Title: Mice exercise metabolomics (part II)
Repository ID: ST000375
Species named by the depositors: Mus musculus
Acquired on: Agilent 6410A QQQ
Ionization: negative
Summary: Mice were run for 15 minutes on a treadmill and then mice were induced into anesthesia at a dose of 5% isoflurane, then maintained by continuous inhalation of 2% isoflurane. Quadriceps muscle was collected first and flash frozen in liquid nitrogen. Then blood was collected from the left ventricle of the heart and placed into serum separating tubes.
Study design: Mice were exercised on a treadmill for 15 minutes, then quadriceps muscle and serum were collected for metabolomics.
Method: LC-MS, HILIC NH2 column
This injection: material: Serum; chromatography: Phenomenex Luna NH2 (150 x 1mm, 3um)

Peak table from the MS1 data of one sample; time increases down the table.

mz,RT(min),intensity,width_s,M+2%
150.057,2.42,6.2e3,20,-
347.173,2.42,6.1e3,12,-
241.110,2.42,5.8e3,13,-
405.212,2.42,5.5e3,12,-
449.236,2.42,5.5e3,12,-
389.195,2.42,5.3e3,15,-
329.173,2.42,5.2e3,15,-
447.230,2.42,5.0e3,15,-
185.082,2.42,4.5e3,20,-
151.059,2.42,4.5e3,35,-
445.215,2.42,4.3e3,5,-
419.221,2.42,4.1e3,11,-
493.258,2.42,3.9e3,16,-
417.220,2.42,3.8e3,17,-
115.077,2.42,3.7e3,100,-
273.135,2.42,3.6e3,21,-
459.248,2.42,3.5e3,17,-
523.280,2.42,3.4e3,11,-
491.262,2.42,3.3e3,18,-
379.202,2.42,3.3e3,12,-
315.153,2.42,3.2e3,17,-
489.265,2.42,3.2e3,19,-
521.274,2.42,3.1e3,11,-
507.282,2.42,3.1e3,10,-
377.201,2.42,3.1e3,13,-
127.041,2.42,2.9e3,16,-
139.077,2.42,2.9e3,14,-
343.178,2.42,2.8e3,12,-
259.127,2.42,2.8e3,15,-
87.010,2.42,2.7e3,16,-
225.109,2.42,2.7e3,9,-
533.293,2.42,2.5e3,22,86
503.270,2.42,2.5e3,17,-
519.281,2.42,2.4e3,13,-
305.160,2.42,2.4e3,15,-
563.306,2.42,2.4e3,16,-
517.280,2.42,2.2e3,6,-
537.281,2.42,2.2e3,7,-
399.214,2.42,2.2e3,9,-
549.301,2.42,2.2e3,17,-
727.996,2.42,2.1e3,20,-
413.217,2.42,2.1e3,21,-
291.144,2.42,2.0e3,13,-
127.075,2.42,1.9e3,19,-
137.061,2.42,1.9e3,16,-
153.091,2.42,1.8e3,17,-
57.035,2.42,1.8e3,17,-
436.245,2.42,1.8e3,6,-
115.041,2.42,1.8e3,35,-
145.051,2.42,1.8e3,33,-
515.279,2.42,1.7e3,12,-
497.265,2.42,1.7e3,13,-
397.214,2.42,1.7e3,9,-
559.319,2.42,1.6e3,20,-
465.242,2.44,4.4e3,7,-
461.248,2.44,4.2e3,14,-
982.996,2.44,4.1e3,48,-
299.150,2.44,3.9e3,15,-
359.185,2.44,3.5e3,8,-
451.238,2.44,3.3e3,15,-
415.228,2.44,3.1e3,11,-
479.256,2.44,3.1e3,9,-
395.204,2.44,3.1e3,6,-
525.283,2.44,2.8e3,12,-
423.227,2.44,2.7e3,7,-
495.265,2.44,2.6e3,8,-
199.099,2.44,2.3e3,17,-
97.067,2.44,2.2e3,17,-
551.304,2.44,2.2e3,17,-
968.003,2.44,2.0e3,21,-
217.106,2.44,2.0e3,13,-
171.100,2.44,1.9e3,9,-
531.296,2.44,1.8e3,28,-
365.189,2.44,1.8e3,9,-
485.264,2.44,1.7e3,11,-
957.971,2.45,6.4e3,43,-
453.241,2.45,3.0e3,4,-
597.325,2.45,1.9e3,10,-
529.297,2.45,1.7e3,21,-
866.591,2.47,6.4e3,7,-
864.578,2.47,6.1e3,6,-
264.161,2.47,4.9e3,5,-
787.597,2.49,6.7e3,5,-
857.675,2.49,5.6e3,5,-
626.347,2.49,5.4e3,6,-
538.347,2.49,5.1e3,4,-
831.648,2.49,4.4e3,4,-
1097.679,2.49,4.3e3,4,-
830.599,2.49,4.0e3,7,-
804.584,2.49,3.8e3,8,-
815.620,2.49,3.8e3,4,-
687.545,2.49,3.5e3,4,-
600.331,2.49,3.4e3,8,-
803.585,2.49,3.3e3,4,-
628.356,2.49,3.2e3,5,-
1101.708,2.49,2.6e3,4,-
838.565,2.49,2.6e3,7,-
616.469,2.49,2.6e3,5,-
852.600,2.49,2.3e3,4,-
468.253,2.49,1.8e3,14,-
892.608,2.49,1.8e3,7,-
180.022,2.49,1.7e3,7,-
437.265,2.50,5.5e3,7,-
494.323,2.50,5.3e3,7,-
918.586,2.50,4.4e3,6,-
528.305,2.50,4.2e3,8,-
576.329,2.50,4.1e3,7,-
542.333,2.50,3.9e3,7,-
930.582,2.50,3.4e3,6,-
942.584,2.50,3.1e3,6,-
932.601,2.50,3.0e3,6,-
1099.692,2.50,2.7e3,4,-
594.355,2.50,2.6e3,8,-
944.601,2.50,2.5e3,6,-
1035.670,2.50,2.1e3,4,-
946.615,2.50,2.0e3,4,-
588.326,2.50,2.0e3,10,-
550.316,2.50,2.0e3,6,-
478.289,2.50,1.9e3,6,-
434.237,2.50,1.9e3,28,-
452.276,2.50,1.7e3,4,-
952.570,2.50,1.6e3,4,-
592.346,2.50,1.6e3,7,-
928.570,2.52,4.5e3,6,-
279.231,2.52,2.4e3,8,-
794.569,2.52,2.4e3,9,-
636.355,2.52,2.1e3,9,-
152.998,2.52,1.7e3,4,-
658.391,2.54,2.0e3,8,-
668.300,2.54,1.8e3,19,-
141.092,2.55,1.7e3,27,-
477.244,2.55,1.7e3,5,-
223.029,2.57,5.8e3,25,-
736.524,2.57,4.3e3,7,-
700.528,2.57,3.9e3,10,-
720.497,2.57,3.3e3,7,-
716.524,2.59,5.1e3,10,-
445.226,2.59,2.0e3,12,-
782.537,2.59,2.0e3,5,-
329.172,2.59,1.7e3,8,-
121.035,2.59,1.7e3,16,-
187.098,2.60,1.9e3,10,-
185.044,2.60,1.9e3,14,-
289.134,2.60,1.7e3,18,-
136.937,2.62,1.9e3,17,-
186.058,2.64,2.3e3,14,-
331.162,2.64,1.8e3,13,-
846.607,2.65,2.7e3,7,-
259.121,2.65,2.2e3,9,-
870.618,2.65,1.9e3,21,-
345.164,2.65,1.9e3,11,-
845.621,2.67,3.7e3,18,-
843.596,2.67,3.0e3,19,-
245.084,2.67,2.9e3,13,-
986.758,2.67,2.6e3,9,-
988.773,2.67,2.4e3,11,-
960.743,2.67,2.0e3,9,-
142.068,2.67,1.6e3,17,-
741.540,2.69,2.3e3,4,-
592.356,2.70,2.0e3,21,-
614.337,2.70,2.0e3,15,-
503.256,2.70,1.7e3,12,-
794.949,2.70,1.7e3,5,-
315.158,2.70,1.6e3,11,-
461.255,2.70,1.6e3,14,-
594.376,2.72,2.8e3,17,-
447.232,2.72,1.9e3,28,-
659.514,2.74,5.9e3,7,-
763.553,2.74,3.2e3,9,-
744.953,2.74,2.3e3,7,-
505.291,2.74,2.0e3,20,-
267.118,2.74,1.7e3,19,-
762.537,2.75,4.4e3,10,-
570.342,2.75,2.4e3,10,-
837.587,2.75,2.3e3,7,-
804.583,2.75,1.6e3,7,-
567.350,2.77,3.8e3,28,-
835.573,2.77,1.9e3,12,-
187.097,2.77,1.9e3,31,-
759.565,2.77,1.8e3,12,-
789.591,2.77,1.7e3,10,-
542.326,2.77,1.7e3,13,-
113.055,2.79,4.1e3,11,-
694.957,2.79,2.6e3,10,-
846.608,2.79,2.3e3,12,-
491.264,2.79,1.8e3,7,-
283.115,2.79,1.8e3,7,-
775.559,2.80,2.8e3,10,-
565.327,2.80,1.9e3,22,-
773.546,2.82,4.1e3,10,-
820.580,2.82,3.5e3,15,-
644.959,2.82,2.7e3,7,-
778.568,2.82,2.6e3,12,-
273.132,2.82,2.1e3,25,-
449.236,2.82,1.8e3,43,-
814.546,2.84,3.9e3,6,-
832.556,2.84,3.7e3,8,-
747.533,2.84,3.6e3,13,-
771.533,2.84,3.4e3,6,-
185.083,2.84,2.1e3,27,-
